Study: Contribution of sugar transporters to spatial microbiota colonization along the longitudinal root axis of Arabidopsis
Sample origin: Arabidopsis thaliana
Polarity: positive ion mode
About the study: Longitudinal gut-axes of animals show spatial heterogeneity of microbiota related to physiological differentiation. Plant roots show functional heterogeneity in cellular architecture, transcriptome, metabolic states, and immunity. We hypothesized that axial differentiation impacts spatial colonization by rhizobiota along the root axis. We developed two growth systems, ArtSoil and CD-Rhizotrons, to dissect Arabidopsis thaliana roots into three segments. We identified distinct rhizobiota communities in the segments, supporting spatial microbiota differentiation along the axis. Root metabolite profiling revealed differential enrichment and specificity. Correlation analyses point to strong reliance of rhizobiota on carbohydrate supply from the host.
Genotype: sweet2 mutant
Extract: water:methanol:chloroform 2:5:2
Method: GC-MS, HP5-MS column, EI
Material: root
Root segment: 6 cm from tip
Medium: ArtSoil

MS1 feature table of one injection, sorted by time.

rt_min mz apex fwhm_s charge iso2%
8.48 228.1 1.1e4 1 1 10
8.48 184.0 5.2e3 2 1 -
8.48 110.0 3.4e3 2 - -
8.48 135.9 1.4e3 2 - -
8.49 314.0 1.5e3 2 - -
8.49 98.1 4.3e3 2 - -
8.49 125.1 3.0e3 2 - -
8.50 95.0 1.4e3 3 - -
8.50 130.1 6.4e3 2 - -
8.50 171.1 4.8e3 1 1 -
8.50 211.1 3.0e3 2 1 15
8.50 97.0 2.4e3 2 - -
8.50 115.0 2.3e3 2 - -
8.50 205.1 1.5e3 2 - -
8.52 186.0 2.3e3 1 - -
8.56 135.0 1.9e3 2 - -
8.57 131.0 1.2e4 2 - -
8.57 114.0 6.9e3 2 - -
8.57 117.0 6.2e3 2 - -
8.57 172.1 5.6e3 1 - -
8.57 188.0 3.7e3 2 - -
8.57 132.0 3.3e3 2 - -
8.57 116.0 3.0e3 1 - -
8.57 158.0 2.5e3 1 - -
8.57 119.0 2.1e3 2 - -
8.57 130.0 1.0e4 2 - -
8.57 115.0 2.7e3 2 - -
8.57 189.0 2.7e3 2 - -
8.57 144.0 2.2e3 2 - -
8.57 89.0 2.2e3 2 - -
8.58 259.0 4.2e3 1 1 20
8.58 128.1 3.1e3 1 - -
8.59 180.0 3.2e3 1 - -
8.61 201.1 2.5e3 1 - -
8.62 232.1 2.2e3 1 - -
8.62 258.1 1.5e3 2 1 -
8.64 99.1 7.7e3 2 - -
8.64 83.0 3.2e3 3 - -
8.64 82.0 2.0e3 3 - -
8.64 113.1 7.9e3 2 - -
8.64 70.0 7.8e3 3 - -
8.64 84.1 6.9e3 2 - -
8.64 173.1 6.4e3 2 - -
8.64 155.1 5.9e3 1 - -
8.64 156.1 5.2e3 1 1 -
8.64 128.1 5.2e3 1 - -
8.64 112.0 2.7e3 2 - -
8.64 97.0 2.6e3 2 - -
8.64 98.0 2.5e3 2 - -
8.64 68.0 1.7e3 2 - -
8.65 129.0 1.2e4 2 - -
8.65 126.0 7.2e3 3 - -
8.65 169.1 1.8e3 3 - -
8.65 174.0 1.7e3 1 - -
8.65 203.1 1.1e4 1 - -
8.65 101.0 7.7e3 2 - -
8.65 217.1 5.7e3 1 - -
8.65 293.1 4.0e3 1 - -
8.65 88.0 3.0e3 2 - -
8.65 96.0 2.5e3 3 - -
8.65 294.1 1.4e3 1 - -
8.65 116.0 9.9e3 2 - -
8.65 89.0 9.6e3 2 - -
8.65 104.0 9.4e3 2 - -
8.65 106.0 3.7e3 2 - -
8.65 108.9 2.4e3 2 - -
8.65 359.0 1.6e3 2 - -
8.66 107.0 1.0e4 2 - -
8.66 178.0 9.4e3 2 - -
8.66 122.9 8.7e3 1 1 13
8.66 120.0 8.0e3 2 - -
8.66 161.0 7.1e3 2 - -
8.66 175.0 7.1e3 2 - -
8.66 176.0 5.3e3 2 - -
8.66 102.0 4.8e3 2 - -
8.66 287.0 4.4e3 1 1 -
8.66 89.8 4.3e3 2 - -
8.66 373.1 3.3e3 2 1 20
8.66 139.0 3.2e3 2 - -
8.66 237.0 2.6e3 1 - -
8.66 92.0 2.2e3 2 - -
8.66 251.9 2.1e3 2 - -
8.66 162.0 2.0e3 2 - -
8.66 295.1 1.7e3 1 - -
8.66 95.0 1.5e3 4 - -
8.66 196.9 1.1e4 1 1 12
8.66 239.0 9.4e3 1 1 24
8.66 145.0 8.8e3 2 - -
8.66 91.0 5.3e3 2 - -
8.66 297.1 4.8e3 1 - -
8.66 387.1 2.4e3 1 1 -
8.66 143.0 2.2e3 2 - -
8.66 108.0 1.6e3 3 - -
8.66 311.0 1.4e3 1 - -
8.66 93.0 2.7e3 3 - -
8.66 215.0 1.5e3 2 - -
8.67 280.1 1.7e3 1 - -
8.67 111.0 2.0e3 3 - -
8.70 224.1 4.3e3 2 - -
8.70 110.0 3.1e3 3 - -
8.70 247.0 1.4e3 1 1 22
8.70 254.1 3.5e3 2 - -
8.70 175.0 3.0e3 2 - -
8.70 238.0 3.0e3 2 - -
8.71 217.0 1.4e3 2 - -
8.71 146.1 4.9e3 2 - -
8.72 144.0 1.5e3 2 - -
8.73 71.1 8.6e3 2 - -
8.73 85.1 7.2e3 2 - -
8.73 99.0 2.6e3 4 - -
8.73 157.0 1.5e3 2 - -
8.73 129.0 7.7e3 2 - -
8.73 101.0 7.0e3 2 - -
8.73 116.0 4.2e3 2 - -
8.73 113.0 2.3e3 2 - -
8.73 172.0 1.9e3 3 - -
8.73 142.0 1.8e3 1 - -
8.73 156.0 1.4e3 2 - -
8.75 155.0 5.2e3 2 - -
8.76 171.0 1.0e4 2 - -
8.76 181.0 6.9e3 2 1 -
8.76 162.9 2.9e3 2 1 -
8.76 143.0 2.1e3 2 - -
8.76 136.9 1.8e3 2 - -
8.77 83.0 3.3e3 2 - -
8.78 211.1 5.9e3 1 1 -
8.78 68.0 3.1e3 2 - -
8.78 265.0 2.0e3 2 1 -
8.78 236.0 1.8e3 2 - -
8.78 280.1 1.7e3 2 - -
8.79 113.0 1.8e3 2 - -
8.79 112.0 1.3e3 2 - -
8.79 184.0 4.2e3 2 - -
8.79 71.1 7.0e3 2 - -
8.79 152.9 1.3e3 2 - -
8.80 341.0 4.6e3 2 - -
8.80 342.0 1.8e3 1 - -
8.80 342.9 1.4e3 1 - -
8.80 429.1 2.5e3 1 1 -
8.81 231.0 5.7e3 1 1 9
8.81 175.1 1.6e3 2 - -
8.83 180.0 1.2e4 1 1 6
8.83 136.0 5.7e3 2 - -
8.83 106.0 4.4e3 2 - -
8.86 101.0 1.5e3 4 - -
8.86 173.0 2.9e3 2 - -
8.86 129.0 2.9e3 2 - -
8.86 116.0 1.4e3 2 - -
8.86 117.0 1.1e4 1 1 -
8.86 130.0 7.3e3 2 - -
8.86 218.1 6.6e3 2 - -
8.86 219.1 5.8e3 1 - -
8.86 132.0 2.5e3 2 - -
8.86 220.1 1.8e3 1 - -
8.87 146.0 3.9e3 2 - -
8.87 232.1 1.8e3 1 - -
8.87 100.0 3.9e3 2 - -
8.88 98.0 1.3e3 4 - -
8.88 71.1 6.8e3 2 - -
8.88 85.1 4.9e3 2 - -
8.89 102.0 2.4e3 2 - -
8.91 142.1 7.8e3 2 - -
8.91 143.0 2.1e3 2 - -
8.92 429.0 2.2e3 2 1 -
8.92 341.0 5.1e3 2 1 26
8.93 160.1 2.3e3 2 1 -
8.93 71.1 4.7e3 2 - -
8.93 156.1 3.8e3 2 - -
8.93 141.0 1.5e3 2 - -
8.93 97.0 1.5e3 3 - -
8.94 85.1 5.4e3 2 - -
8.94 84.0 2.6e3 2 - -
8.94 99.0 1.7e3 2 - -
8.94 155.1 1.4e3 1 - -
8.96 110.0 2.1e3 2 - -
9.00 201.0 1.6e3 2 - -
9.00 146.0 1.5e3 1 - -
9.00 203.0 2.0e3 1 - -
9.00 185.0 1.4e3 1 - -
9.00 83.0 1.4e3 4 - -
9.00 256.0 9.9e3 1 1 6
9.00 162.0 7.9e3 1 1 7
9.00 132.0 4.6e3 2 - -
9.00 118.0 3.8e3 2 - -
9.00 68.0 3.6e3 1 - -
9.00 106.9 2.8e3 2 - -
9.00 145.0 2.5e3 2 - -
9.00 84.0 2.4e3 2 - -
9.00 212.0 1.8e3 2 1 -
9.00 158.0 1.3e3 2 - -
9.01 199.0 2.0e3 2 1 -
9.01 61.0 1.8e3 4 - -
9.01 119.0 1.7e3 3 - -
9.02 86.0 4.5e3 2 - -
9.02 100.0 2.6e3 2 - -
9.02 276.0 2.0e3 2 - -
9.02 248.1 6.6e3 2 - -
9.02 249.0 2.2e3 2 - -
9.03 172.0 4.6e3 2 - -
9.03 133.0 4.4e3 2 - -
9.03 129.0 3.0e3 3 - -
9.03 173.0 2.7e3 1 - -
9.03 116.0 2.7e3 2 - -
9.03 218.0 1.5e3 2 - -
9.04 156.1 2.8e3 2 - -
9.04 109.0 1.9e3 2 - -
9.04 183.0 5.2e3 2 - -
9.04 111.0 1.7e3 2 - -
9.06 110.0 1.6e3 3 - -
9.08 98.1 2.1e3 2 - -
9.08 175.0 2.6e3 2 - -
9.09 248.9 2.6e3 1 1 -
9.09 155.0 1.6e3 2 - -
9.09 207.0 1.2e4 2 1 15
9.09 310.9 3.7e3 1 1 21
9.09 191.0 3.6e3 2 - -
9.09 267.0 3.1e3 2 - -
9.09 193.0 2.2e3 2 - -
9.09 413.0 2.1e3 2 - -
9.09 294.9 2.0e3 1 1 26
9.09 163.0 1.8e3 2 - -
9.09 322.9 1.6e3 1 - -
9.09 264.9 1.4e3 1 - -
9.09 117.0 3.4e3 2 - -
9.09 250.9 3.3e3 2 - -
9.09 87.0 1.4e3 2 - -
9.10 281.0 2.1e3 4 - -
9.10 144.0 2.2e3 2 - -
9.10 240.0 2.2e3 1 - -
9.11 116.1 7.0e3 2 - -
9.11 101.0 2.2e3 2 - -
9.11 115.0 1.9e3 2 - -
9.13 155.0 1.7e3 2 - -
9.14 85.1 9.7e3 2 - -
9.14 113.1 5.5e3 1 1 -
9.14 70.1 3.3e3 2 - -
9.14 84.1 3.2e3 2 - -
9.14 99.1 2.9e3 2 - -
9.14 112.1 1.6e3 1 - -
9.14 111.0 1.5e3 2 - -
9.14 86.0 1.4e3 2 - -
9.14 83.0 2.8e3 2 - -
9.14 203.1 2.5e3 1 - -
9.14 239.0 2.1e3 1 - -
9.14 201.1 1.8e3 1 - -
9.14 185.0 1.8e3 2 1 -
9.14 169.1 1.4e3 3 - -
9.14 254.1 4.3e3 2 1 14
9.15 146.0 1.3e3 5 - -
9.15 136.0 1.3e3 2 - -
9.15 180.0 3.8e3 2 1 13
9.19 129.0 2.5e3 2 - -
9.20 341.0 1.8e3 2 - -
9.21 184.0 2.5e3 2 - -
9.22 221.0 3.6e3 2 - -
9.22 183.0 2.9e3 2 - -
9.22 222.0 1.4e3 2 - -
9.24 71.1 3.6e3 3 - -
9.24 85.0 2.7e3 3 - -
9.24 189.0 3.4e3 1 - -
9.24 281.0 2.8e3 2 1 27
9.25 115.0 3.5e3 2 - -
9.26 129.0 2.6e3 2 - -
9.26 116.0 5.4e3 2 - -
9.26 100.0 3.3e3 2 - -
9.26 144.0 2.3e3 1 - -
9.26 202.0 1.9e3 1 1 -
9.27 227.1 7.6e3 1 1 6
9.27 179.0 3.2e3 2 - -
9.27 186.0 1.8e3 1 - -
9.28 133.0 3.9e3 2 - -
9.28 102.0 2.8e3 2 - -
9.28 190.1 2.4e3 1 - -
9.28 307.0 1.4e3 1 - -
9.28 189.0 9.0e3 1 - -
9.28 292.1 7.3e3 1 - -
9.28 103.0 6.0e3 2 1 -
9.28 205.0 3.1e3 1 - -
9.28 293.1 2.7e3 1 - -
9.28 191.0 1.6e3 3 - -
9.29 101.0 4.4e3 2 - -
9.29 117.0 5.2e3 2 - -
9.29 119.0 2.0e3 2 - -
9.29 183.0 1.9e3 2 - -
9.29 87.0 1.5e3 2 - -
9.30 341.0 3.5e3 1 1 28
9.30 222.0 1.9e3 1 - -
9.30 89.0 1.6e3 3 - -
9.30 95.0 1.5e3 2 - -
9.30 429.1 1.4e3 2 - -
9.32 184.0 1.0e4 2 1 7
9.32 134.0 5.6e3 2 - -
9.32 86.0 2.5e3 2 - -
9.33 285.1 4.8e3 1 1 -
9.33 174.1 2.4e3 2 - -
9.35 256.1 3.2e3 1 1 12
9.35 241.1 6.0e3 1 1 11
9.35 255.1 3.9e3 1 - -
9.35 99.0 3.6e3 1 - -
9.35 113.0 2.2e3 2 - -
9.37 245.1 8.2e3 1 1 10
9.37 143.0 1.5e3 2 - -
9.38 341.0 2.9e3 2 - -
9.39 429.1 1.4e3 2 - -
9.40 97.0 1.9e3 2 - -
9.41 205.0 1.6e3 1 - -
9.42 103.0 6.1e3 2 1 -
9.42 117.0 3.5e3 2 - -
9.42 191.0 2.1e3 2 - -
9.42 88.0 1.6e3 1 - -
9.42 146.0 1.4e3 4 - -
9.43 193.0 1.6e3 2 - -
9.43 107.0 3.1e3 3 - -
9.43 91.0 1.9e3 3 - -
9.44 194.0 1.4e3 1 - -
9.45 281.0 8.2e3 2 1 19
9.45 444.1 2.7e3 1 - -
9.45 445.1 1.6e3 2 1 -
9.45 267.0 7.5e3 2 1 19
9.45 355.1 7.0e3 1 1 24
9.45 443.1 4.8e3 2 - -
9.45 129.0 2.2e3 2 - -
9.45 110.0 1.7e3 2 - -
9.46 217.0 2.0e3 1 1 13
9.46 224.0 1.3e3 2 - -
9.48 225.1 2.0e3 2 - -
9.50 119.0 3.0e3 2 - -
9.50 61.0 2.5e3 2 1 -
9.50 105.0 1.9e3 3 - -
9.51 185.1 1.9e3 2 - -
9.51 169.0 1.4e3 2 - -
9.51 67.1 1.1e4 2 - -
9.51 81.1 1.1e4 2 - -
9.51 157.1 9.5e3 1 1 23
9.51 86.1 6.3e3 2 - -
9.51 68.1 3.7e3 2 - -
9.51 171.1 3.6e3 2 - -
9.51 187.0 2.9e3 2 1 -
9.51 143.0 2.8e3 2 - -
9.51 141.1 2.5e3 2 - -
9.51 184.1 2.1e3 2 - -
9.51 139.0 1.5e3 2 - -
9.51 125.0 1.5e3 1 - -
9.51 65.0 1.4e3 2 - -
9.51 153.1 2.9e3 1 - -
9.51 101.0 2.0e3 2 - -
9.51 93.0 1.7e3 4 - -
9.51 172.1 1.6e3 2 - -
9.54 241.0 3.0e3 1 1 -
9.55 207.0 1.0e4 5 - -
9.55 342.9 1.8e3 1 1 -
9.59 174.0 2.4e3 2 - -
9.59 65.0 2.4e3 2 - -
9.59 209.0 1.5e3 5 - -
9.60 91.0 7.1e3 2 1 -
9.60 208.0 4.7e3 2 - -
9.60 114.0 3.6e3 2 - -
9.60 163.0 1.8e3 2 - -
9.60 86.0 1.4e3 2 - -
9.60 278.1 1.1e4 2 1 12
9.60 116.0 7.4e3 2 - -
9.60 189.0 7.1e3 1 - -
9.60 306.1 7.0e3 2 1 15
9.60 133.0 6.9e3 2 - -
9.60 216.1 5.2e3 1 - -
9.60 117.0 5.0e3 2 - -
9.60 132.0 4.7e3 2 - -
9.60 101.0 3.6e3 2 - -
9.60 72.0 2.8e3 2 - -
9.60 203.1 2.5e3 2 - -
9.60 115.0 2.5e3 2 - -
9.60 89.0 2.2e3 2 - -
9.60 70.0 2.0e3 2 - -
9.60 217.1 1.9e3 2 - -
9.60 172.0 1.6e3 2 - -
9.60 118.0 1.6e3 3 - -
9.60 101.9 1.6e3 2 - -
9.60 135.0 1.4e3 5 - -
9.60 143.9 1.4e3 2 - -
9.60 103.0 3.6e3 2 - -
9.60 191.0 2.7e3 2 - -
9.60 85.0 2.7e3 2 - -
9.60 221.0 2.7e3 1 - -
9.60 190.0 2.4e3 2 - -
9.60 146.1 2.1e3 3 - -
9.61 173.1 2.1e3 1 - -
9.61 185.0 1.3e3 1 1 -
9.64 443.1 1.6e3 1 - -
9.64 221.1 4.8e3 2 1 17
9.64 281.1 2.9e3 2 - -
9.64 355.0 1.9e3 2 - -
9.64 266.9 1.8e3 2 - -
9.65 255.0 1.7e3 2 - -
9.65 215.1 1.3e3 2 1 -
9.67 129.0 3.6e3 2 - -
9.71 141.0 1.0e4 2 1 10
9.76 247.0 2.3e3 1 1 -
9.76 101.0 1.9e3 2 - -
9.76 116.0 1.6e3 2 - -
9.79 121.0 1.3e3 2 - -
